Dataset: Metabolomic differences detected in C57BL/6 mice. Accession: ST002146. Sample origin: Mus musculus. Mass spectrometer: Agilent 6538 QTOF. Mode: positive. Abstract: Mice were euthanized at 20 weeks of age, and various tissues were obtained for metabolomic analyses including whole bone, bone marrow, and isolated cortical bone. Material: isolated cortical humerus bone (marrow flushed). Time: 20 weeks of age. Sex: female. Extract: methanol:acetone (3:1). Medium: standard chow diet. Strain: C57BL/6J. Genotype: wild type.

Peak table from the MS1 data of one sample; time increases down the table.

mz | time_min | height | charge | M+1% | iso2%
110.067 | 17.35 | 1.6e3 | - | - | -
102.951 | 17.35 | 1.6e3 | - | - | -
161.977 | 17.40 | 1.6e3 | - | - | -
244.915 | 17.42 | 3.8e3 | - | - | -
141.957 | 17.44 | 3.3e3 | - | - | -
114.951 | 17.44 | 2.6e3 | - | - | -
231.249 | 17.44 | 1.5e3 | - | - | -
114.955 | 17.47 | 2.7e3 | - | - | -
353.263 | 17.49 | 2.8e3 | - | - | -
138.101 | 17.51 | 3.5e3 | - | - | -
102.937 | 17.53 | 1.8e3 | - | - | -
217.103 | 17.56 | 4.4e3 | - | - | -
137.106 | 17.56 | 1.7e3 | - | - | -
231.900 | 17.56 | 1.4e3 | - | - | -
196.962 | 17.58 | 1.3e3 | - | - | -
132.899 | 17.62 | 1.7e3 | - | - | -
204.884 | 17.65 | 1.4e3 | - | - | -
256.902 | 17.67 | 1.4e3 | - | - | -
168.933 | 17.69 | 3.6e3 | - | - | -
240.953 | 17.69 | 2.4e3 | - | - | -
109.099 | 17.69 | 1.6e3 | - | - | -
215.119 | 17.72 | 1.6e3 | - | - | -
217.097 | 17.74 | 4.6e3 | - | - | -
99.998 | 17.76 | 2.1e3 | - | - | -
138.101 | 17.78 | 3.3e3 | - | - | -
353.256 | 17.78 | 2.1e3 | - | - | -
111.940 | 17.78 | 1.7e3 | - | - | -
297.158 | 17.78 | 1.5e3 | - | - | -
141.953 | 17.81 | 4.9e3 | - | - | -
134.891 | 17.81 | 2.5e3 | - | - | -
110.067 | 17.81 | 1.6e3 | - | - | -
114.088 | 17.83 | 1.4e3 | - | - | -
220.932 | 17.85 | 1.7e3 | - | - | -
137.102 | 17.85 | 1.7e3 | - | - | -
158.976 | 17.87 | 2.8e3 | - | - | -
294.896 | 17.90 | 1.9e3 | - | - | -
276.886 | 17.92 | 1.4e3 | - | - | -
107.006 | 17.94 | 3.3e3 | - | - | -
305.154 | 17.97 | 1.7e3 | - | - | -
342.231 | 17.97 | 1.3e3 | - | - | -
137.106 | 17.99 | 1.8e3 | - | - | -
198.909 | 18.01 | 1.9e3 | - | - | -
240.953 | 18.01 | 1.9e3 | - | - | -
166.936 | 18.03 | 3.7e3 | - | - | -
226.948 | 18.03 | 1.8e3 | - | - | -
102.940 | 18.03 | 1.7e3 | - | - | -
243.936 | 18.03 | 1.5e3 | - | - | -
245.095 | 18.03 | 1.4e3 | - | - | -
111.940 | 18.06 | 2.0e3 | - | - | -
126.961 | 18.06 | 1.8e3 | - | - | -
305.148 | 18.06 | 1.6e3 | - | - | -
353.263 | 18.08 | 2.4e3 | - | - | -
125.984 | 18.08 | 2.0e3 | - | - | -
285.271 | 18.12 | 2.2e3 | - | - | -
110.067 | 18.12 | 1.4e3 | - | - | -
215.119 | 18.15 | 1.4e3 | - | - | -
161.977 | 18.17 | 2.5e3 | - | - | -
217.097 | 18.19 | 4.2e3 | - | - | -
381.291 | 18.19 | 1.6e3 | - | - | -
266.954 | 18.19 | 1.5e3 | - | - | -
121.968 | 18.22 | 1.3e3 | - | - | -
126.965 | 18.24 | 2.3e3 | - | - | -
301.140 | 18.24 | 1.4e3 | - | - | -
148.906 | 18.24 | 1.3e3 | - | - | -
160.176 | 18.28 | 1.7e3 | - | - | -
150.912 | 18.31 | 1.4e3 | - | - | -
102.937 | 18.33 | 2.8e3 | - | - | -
133.004 | 18.33 | 1.6e3 | - | - | -
240.958 | 18.35 | 2.4e3 | - | - | -
137.106 | 18.35 | 1.3e3 | - | - | -
204.889 | 18.37 | 1.4e3 | - | - | -
150.933 | 18.37 | 1.3e3 | - | - | -
193.923 | 18.40 | 2.3e3 | - | - | -
231.900 | 18.40 | 1.8e3 | - | - | -
215.119 | 18.40 | 1.3e3 | - | - | -
270.912 | 18.42 | 2.0e3 | - | - | -
240.953 | 18.42 | 1.9e3 | - | - | -
172.856 | 18.42 | 1.4e3 | - | - | -
231.905 | 18.42 | 1.4e3 | - | - | -
105.008 | 18.44 | 1.8e3 | - | - | -
297.164 | 18.44 | 1.4e3 | - | - | -
210.901 | 18.46 | 1.7e3 | - | - | -
370.262 | 18.46 | 1.3e3 | - | - | -
181.981 | 18.51 | 6.8e3 | - | - | -
240.958 | 18.53 | 2.1e3 | - | - | -
161.981 | 18.53 | 1.8e3 | - | - | -
296.888 | 18.53 | 1.3e3 | - | - | -
220.932 | 18.58 | 2.4e3 | - | - | -
193.928 | 18.58 | 2.2e3 | - | - | -
99.998 | 18.60 | 2.0e3 | - | - | -
130.155 | 18.60 | 1.9e3 | - | - | -
231.249 | 18.60 | 1.4e3 | - | - | -
126.965 | 18.62 | 1.9e3 | - | - | -
172.861 | 18.62 | 1.7e3 | - | - | -
217.857 | 18.62 | 1.3e3 | - | - | -
100.953 | 18.67 | 8.2e3 | - | - | -
147.028 | 18.67 | 3.3e3 | - | - | -
305.154 | 18.67 | 1.3e3 | - | - | -
239.234 | 18.74 | 2.2e3 | - | - | -
130.998 | 18.76 | 2.7e3 | - | - | -
111.940 | 18.76 | 2.1e3 | - | - | -
178.024 | 18.78 | 2.0e3 | - | - | -
114.955 | 18.81 | 3.7e3 | - | - | -
142.970 | 18.81 | 2.8e3 | - | - | -
204.884 | 18.81 | 1.5e3 | - | - | -
120.964 | 18.83 | 6.8e3 | - | - | -
164.992 | 18.83 | 2.8e3 | - | - | -
258.884 | 18.83 | 1.4e3 | - | - | -
100.928 | 18.85 | 6.8e3 | - | - | -
161.981 | 18.85 | 1.6e3 | - | - | -
209.978 | 18.85 | 1.4e3 | - | - | -
138.101 | 18.87 | 1.8e3 | - | - | -
305.239 | 18.87 | 1.5e3 | - | - | -
175.915 | 18.90 | 3.4e3 | - | - | -
150.912 | 18.90 | 1.7e3 | - | - | -
231.900 | 18.90 | 1.5e3 | - | - | -
139.959 | 18.90 | 1.3e3 | - | - | -
158.976 | 18.92 | 2.9e3 | - | - | -
285.276 | 18.92 | 2.4e3 | - | - | -
193.159 | 18.92 | 1.6e3 | - | - | -
305.148 | 18.92 | 1.4e3 | - | - | -
134.891 | 18.94 | 3.3e3 | - | - | -
130.922 | 18.94 | 3.3e3 | - | - | -
240.953 | 18.94 | 2.1e3 | - | - | -
111.943 | 18.96 | 2.6e3 | - | - | -
193.923 | 18.99 | 2.6e3 | - | - | -
204.884 | 18.99 | 1.7e3 | - | - | -
140.956 | 19.01 | 9.9e3 | - | - | -
107.947 | 19.03 | 7.6e3 | - | - | -
172.856 | 19.03 | 1.7e3 | - | - | -
217.097 | 19.06 | 3.7e3 | - | - | -
246.857 | 19.06 | 2.9e3 | - | - | -
136.057 | 19.08 | 3.9e3 | - | - | -
285.271 | 19.08 | 2.4e3 | - | - | -
110.941 | 19.10 | 5.2e3 | - | - | -
116.973 | 19.10 | 4.3e3 | - | - | -
128.948 | 19.10 | 3.4e3 | - | - | -
158.972 | 19.10 | 3.0e3 | - | - | -
353.256 | 19.10 | 2.6e3 | - | - | -
208.906 | 19.10 | 1.9e3 | - | - | -
172.861 | 19.10 | 1.7e3 | - | - | -
123.962 | 19.12 | 8.4e3 | - | - | -
214.915 | 19.12 | 4.2e3 | - | - | -
137.962 | 19.12 | 3.6e3 | - | - | -
220.932 | 19.12 | 1.9e3 | - | - | -
208.911 | 19.12 | 1.7e3 | - | - | -
240.958 | 19.12 | 1.6e3 | - | - | -
120.968 | 19.15 | 7.4e3 | - | - | -
192.937 | 19.15 | 4.7e3 | - | - | -
130.998 | 19.15 | 2.6e3 | - | - | -
111.940 | 19.15 | 2.1e3 | - | - | -
133.008 | 19.15 | 1.3e3 | - | - | -
267.113 | 19.15 | 1.3e3 | - | - | -
162.903 | 19.17 | 1.4e3 | - | - | -
100.953 | 19.19 | 6.8e3 | - | - | -
133.924 | 19.19 | 3.7e3 | - | - | -
226.948 | 19.21 | 2.0e3 | - | - | -
102.937 | 19.24 | 3.6e3 | - | - | -
126.961 | 19.24 | 2.0e3 | - | - | -
196.962 | 19.28 | 1.5e3 | - | - | -
100.928 | 19.30 | 7.2e3 | - | - | -
149.905 | 19.30 | 1.3e3 | - | - | -
230.884 | 19.35 | 5.2e3 | - | - | -
161.977 | 19.37 | 2.9e3 | - | - | -
130.922 | 19.37 | 2.7e3 | - | - | -
168.933 | 19.37 | 2.7e3 | - | - | -
158.976 | 19.40 | 3.3e3 | - | - | -
168.951 | 19.40 | 3.0e3 | - | - | -
143.995 | 19.40 | 2.0e3 | - | - | -
150.933 | 19.40 | 1.7e3 | - | - | -
128.069 | 19.40 | 1.3e3 | - | - | -
210.901 | 19.40 | 1.3e3 | - | - | -
115.956 | 19.42 | 8.4e3 | - | - | -
108.957 | 19.42 | 4.2e3 | - | - | -
240.953 | 19.42 | 2.4e3 | - | - | -
126.965 | 19.42 | 2.1e3 | - | - | -
109.099 | 19.42 | 1.5e3 | - | - | -
141.953 | 19.44 | 9.4e3 | - | - | -
114.955 | 19.44 | 4.0e3 | - | - | -
152.901 | 19.44 | 2.7e3 | - | - | -
1259.932 | 19.44 | 2.0e3 | - | - | -
198.909 | 19.44 | 1.4e3 | - | - | -
121.968 | 19.44 | 1.3e3 | - | - | -
1221.977 | 19.46 | 2.2e3 | - | - | -
99.998 | 19.46 | 1.7e3 | - | - | -
108.077 | 19.46 | 1.5e3 | - | - | -
130.155 | 19.49 | 1.3e3 | - | - | -
134.891 | 19.51 | 3.5e3 | - | - | -
130.998 | 19.51 | 3.4e3 | - | - | -
193.923 | 19.51 | 2.7e3 | - | - | -
133.004 | 19.51 | 1.3e3 | - | - | -
178.903 | 19.55 | 1.3e3 | - | - | -
217.103 | 19.58 | 4.4e3 | - | - | -
231.900 | 19.58 | 1.5e3 | - | - | -
301.134 | 19.60 | 1.9e3 | - | - | -
267.113 | 19.60 | 1.6e3 | - | - | -
1543.937 | 19.60 | 1.3e3 | - | - | -
100.953 | 19.62 | 7.7e3 | - | - | -
102.937 | 19.62 | 3.4e3 | - | - | -
132.899 | 19.62 | 3.2e3 | - | - | -
220.932 | 19.62 | 2.1e3 | - | - | -
204.884 | 19.62 | 1.6e3 | - | - | -
110.067 | 19.65 | 1.9e3 | - | - | -
177.950 | 19.65 | 1.4e3 | - | - | -
193.928 | 19.67 | 2.4e3 | - | - | -
294.896 | 19.67 | 1.5e3 | - | - | -
204.889 | 19.69 | 1.7e3 | - | - | -
191.938 | 19.69 | 1.7e3 | - | - | -
138.097 | 19.71 | 2.0e3 | - | - | -
172.861 | 19.71 | 1.4e3 | - | - | -
168.933 | 19.74 | 2.7e3 | - | - | -
174.148 | 19.74 | 2.6e3 | - | - | -
266.954 | 19.74 | 1.7e3 | - | - | -
245.095 | 19.76 | 1.7e3 | - | - | -
226.948 | 19.80 | 2.1e3 | - | - | -
250.174 | 19.83 | 1.4e3 | - | - | -
239.234 | 19.83 | 1.4e3 | - | - | -
239.158 | 19.85 | 1.4e3 | - | - | -
1521.954 | 19.85 | 1.4e3 | - | - | -
100.928 | 19.87 | 8.7e3 | - | - | -
116.928 | 19.87 | 3.4e3 | - | - | -
215.119 | 19.87 | 1.6e3 | - | - | -
173.076 | 19.87 | 1.5e3 | - | - | -
158.972 | 19.90 | 3.5e3 | - | - | -
126.965 | 19.92 | 1.8e3 | - | - | -
285.271 | 19.94 | 2.2e3 | - | - | -
220.932 | 19.94 | 1.5e3 | - | - | -
201.883 | 19.96 | 1.9e3 | - | - | -
120.078 | 20.01 | 1.6e3 | - | - | -
285.276 | 20.03 | 2.8e3 | - | - | -
193.923 | 20.03 | 2.5e3 | - | - | -
149.901 | 20.03 | 1.8e3 | - | - | -
108.957 | 20.05 | 3.7e3 | - | - | -
117.931 | 20.05 | 3.4e3 | - | - | -
138.101 | 20.05 | 2.1e3 | - | - | -
174.143 | 20.08 | 3.1e3 | - | - | -
143.995 | 20.08 | 1.6e3 | - | - | -
233.109 | 20.08 | 1.4e3 | - | - | -
297.158 | 20.08 | 1.4e3 | - | - | -
141.957 | 20.10 | 7.6e3 | - | - | -
111.943 | 20.10 | 2.1e3 | - | - | -
217.097 | 20.12 | 4.1e3 | - | - | -
217.954 | 20.12 | 1.6e3 | - | - | -
269.129 | 20.12 | 1.5e3 | - | - | -
124.963 | 20.14 | 4.6e3 | - | - | -
279.223 | 20.14 | 1.4e3 | - | - | -
277.210 | 20.14 | 1.4e3 | - | - | -
110.056 | 20.14 | 1.4e3 | - | - | -
176.926 | 20.17 | 4.9e3 | - | - | -
204.884 | 20.17 | 1.9e3 | - | - | -
160.982 | 20.21 | 1.8e3 | - | - | -
172.856 | 20.26 | 1.3e3 | - | - | -
193.928 | 20.28 | 2.7e3 | - | - | -
168.933 | 20.28 | 2.3e3 | - | - | -
121.968 | 20.28 | 1.5e3 | - | - | -
145.925 | 20.28 | 1.5e3 | - | - | -
130.922 | 20.30 | 2.9e3 | - | - | -
158.976 | 20.30 | 2.9e3 | - | - | -
138.101 | 20.30 | 1.7e3 | - | - | -
285.271 | 20.35 | 2.3e3 | - | - | -
149.042 | 20.35 | 2.1e3 | - | - | -
128.069 | 20.35 | 1.3e3 | - | - | -
111.943 | 20.37 | 1.9e3 | - | - | -
149.905 | 20.37 | 1.6e3 | - | - | -
161.981 | 20.39 | 1.5e3 | - | - | -
114.088 | 20.39 | 1.5e3 | - | - | -
215.119 | 20.39 | 1.4e3 | - | - | -
168.951 | 20.42 | 2.4e3 | - | - | -
100.928 | 20.44 | 6.7e3 | - | - | -
127.071 | 20.46 | 1.3e3 | - | - | -
138.101 | 20.49 | 2.3e3 | - | - | -
240.958 | 20.49 | 1.9e3 | - | - | -
190.927 | 20.49 | 1.8e3 | - | - | -
141.953 | 20.51 | 7.4e3 | - | - | -
240.953 | 20.51 | 1.6e3 | - | - | -
120.968 | 20.53 | 5.8e3 | - | - | -
267.113 | 20.53 | 1.7e3 | - | - | -
301.140 | 20.58 | 1.9e3 | - | - | -
191.938 | 20.60 | 1.3e3 | - | - | -
105.068 | 20.62 | 1.7e3 | - | - | -
231.249 | 20.64 | 1.3e3 | - | - | -
138.097 | 20.67 | 2.5e3 | - | - | -
168.933 | 20.71 | 2.2e3 | - | - | -
111.940 | 20.71 | 1.8e3 | - | - | -
231.905 | 20.71 | 1.7e3 | - | - | -
243.936 | 20.71 | 1.4e3 | - | - | -
148.906 | 20.74 | 1.9e3 | - | - | -
226.948 | 20.74 | 1.8e3 | - | - | -
239.158 | 20.74 | 1.4e3 | - | - | -
305.239 | 20.74 | 1.3e3 | - | - | -
110.067 | 20.76 | 1.4e3 | - | - | -
220.932 | 20.76 | 1.4e3 | - | - | -
126.124 | 20.78 | 1.6e3 | - | - | -
116.928 | 20.83 | 4.1e3 | - | - | -
168.951 | 20.83 | 2.0e3 | - | - | -
143.991 | 20.83 | 1.4e3 | - | - | -
195.909 | 20.85 | 2.9e3 | - | - | -
110.056 | 20.85 | 1.6e3 | - | - | -
196.962 | 20.85 | 1.5e3 | - | - | -
239.234 | 20.85 | 1.5e3 | - | - | -
161.981 | 20.87 | 1.4e3 | - | - | -
248.893 | 20.87 | 1.3e3 | - | - | -
193.923 | 20.89 | 2.5e3 | - | - | -
208.906 | 20.89 | 1.3e3 | - | - | -
217.097 | 20.92 | 3.9e3 | - | - | -
258.247 | 20.92 | 1.4e3 | - | - | -
150.123 | 20.92 | 1.3e3 | - | - | -
1243.958 | 20.94 | 2.9e3 | 1 | 35 | -
111.943 | 20.94 | 2.2e3 | - | - | -
204.884 | 20.96 | 1.4e3 | - | - | -
240.953 | 20.98 | 1.5e3 | - | - | -
100.953 | 21.01 | 7.7e3 | - | - | -
150.912 | 21.01 | 2.2e3 | - | - | -
130.998 | 21.03 | 3.6e3 | - | - | -
149.905 | 21.03 | 1.7e3 | - | - | -
134.891 | 21.08 | 2.5e3 | - | - | -
138.994 | 21.10 | 1.8e3 | - | - | -
126.965 | 21.12 | 1.9e3 | - | - | -
143.995 | 21.12 | 1.3e3 | - | - | -
120.964 | 21.17 | 5.4e3 | - | - | -
301.134 | 21.19 | 2.1e3 | - | - | -
153.000 | 21.19 | 1.4e3 | - | - | -
305.148 | 21.23 | 1.5e3 | - | - | -
425.210 | 21.26 | 1.8e3 | - | - | -
105.068 | 21.26 | 1.6e3 | - | - | -
109.099 | 21.26 | 1.5e3 | - | - | -
294.896 | 21.28 | 1.4e3 | - | - | -
267.261 | 21.28 | 1.3e3 | - | - | -
353.263 | 21.30 | 2.9e3 | - | - | -
257.242 | 21.33 | 4.7e3 | - | - | -
413.261 | 21.33 | 3.6e3 | - | - | -
146.077 | 21.33 | 1.6e3 | - | - | -
230.884 | 21.33 | 1.3e3 | - | - | -
285.276 | 21.35 | 3.9e3 | - | - | -
142.974 | 21.37 | 3.1e3 | - | - | -
126.062 | 21.37 | 1.5e3 | - | - | -
102.053 | 21.39 | 3.3e3 | - | - | -
120.078 | 21.39 | 1.3e3 | - | - | -
174.148 | 21.42 | 2.6e3 | - | - | -
161.977 | 21.42 | 2.4e3 | - | - | -
250.174 | 21.42 | 1.4e3 | - | - | -
289.119 | 21.42 | 1.3e3 | - | - | -
239.234 | 21.46 | 1.3e3 | - | - | -
110.056 | 21.46 | 1.3e3 | - | - | -
137.106 | 21.48 | 2.3e3 | - | - | -
267.119 | 21.53 | 1.4e3 | - | - | -
110.941 | 21.53 | 1.3e3 | - | - | -
441.294 | 21.64 | 1.3e3 | - | - | -
114.951 | 21.67 | 1.6e3 | - | - | -
111.943 | 21.78 | 2.2e3 | - | - | -
301.134 | 21.78 | 1.7e3 | - | - | -
256.261 | 21.82 | 1.4e3 | - | - | -
200.945 | 21.89 | 1.4e3 | - | - | -
116.106 | 21.89 | 1.3e3 | - | - | -
164.925 | 21.92 | 9.8e3 | - | - | -
419.855 | 21.94 | 1.4e3 | - | - | -
161.101 | 21.94 | 1.3e3 | - | - | -
334.879 | 21.96 | 2.1e3 | - | - | -
142.945 | 21.98 | 2.1e3 | - | - | -
200.950 | 21.98 | 1.8e3 | - | - | -
114.088 | 21.98 | 1.6e3 | - | - | -
504.836 | 21.98 | 1.3e3 | - | - | -
249.904 | 22.01 | 1.6e3 | - | - | -
158.070 | 22.01 | 1.6e3 | - | - | -
791.691 | 22.01 | 1.3e3 | - | - | -
277.917 | 22.03 | 4.4e3 | - | - | -
505.829 | 22.03 | 3.4e3 | - | - | -
393.833 | 22.03 | 2.7e3 | - | - | -
590.809 | 22.03 | 2.6e3 | - | - | -
447.872 | 22.03 | 2.2e3 | - | - | -
337.870 | 22.03 | 2.0e3 | - | - | -
536.769 | 22.03 | 1.8e3 | - | - | -
565.788 | 22.03 | 1.5e3 | - | - | -
675.787 | 22.03 | 1.4e3 | - | - | -
335.879 | 22.05 | 4.4e3 | - | - | -
420.853 | 22.05 | 3.1e3 | - | - | -
478.807 | 22.05 | 2.2e3 | - | - | -
648.769 | 22.05 | 1.9e3 | - | - | -
621.746 | 22.05 | 1.7e3 | - | - | -
480.811 | 22.05 | 1.6e3 | - | - | -
297.164 | 22.05 | 1.6e3 | - | - | -
507.825 | 22.05 | 1.6e3 | - | - | -
451.788 | 22.05 | 1.3e3 | - | - | -
192.941 | 22.07 | 5.7e3 | - | - | -
395.830 | 22.07 | 1.8e3 | - | - | -
623.742 | 22.07 | 1.6e3 | - | - | -
532.844 | 22.07 | 1.5e3 | - | - | -
269.860 | 22.07 | 1.5e3 | - | - | -
733.747 | 22.07 | 1.5e3 | - | - | -
283.833 | 22.07 | 1.5e3 | - | - | -
538.761 | 22.07 | 1.3e3 | - | - | -
250.900 | 22.10 | 5.2e3 | - | - | -
308.859 | 22.10 | 4.0e3 | - | - | -
362.897 | 22.10 | 3.4e3 | - | - | -
165.922 | 22.10 | 2.9e3 | - | - | -
310.855 | 22.10 | 2.7e3 | - | - | -
563.787 | 22.10 | 2.4e3 | - | - | -
175.118 | 22.10 | 2.1e3 | - | - | -
281.839 | 22.10 | 1.9e3 | - | - | -
538.769 | 22.10 | 1.5e3 | - | - | -
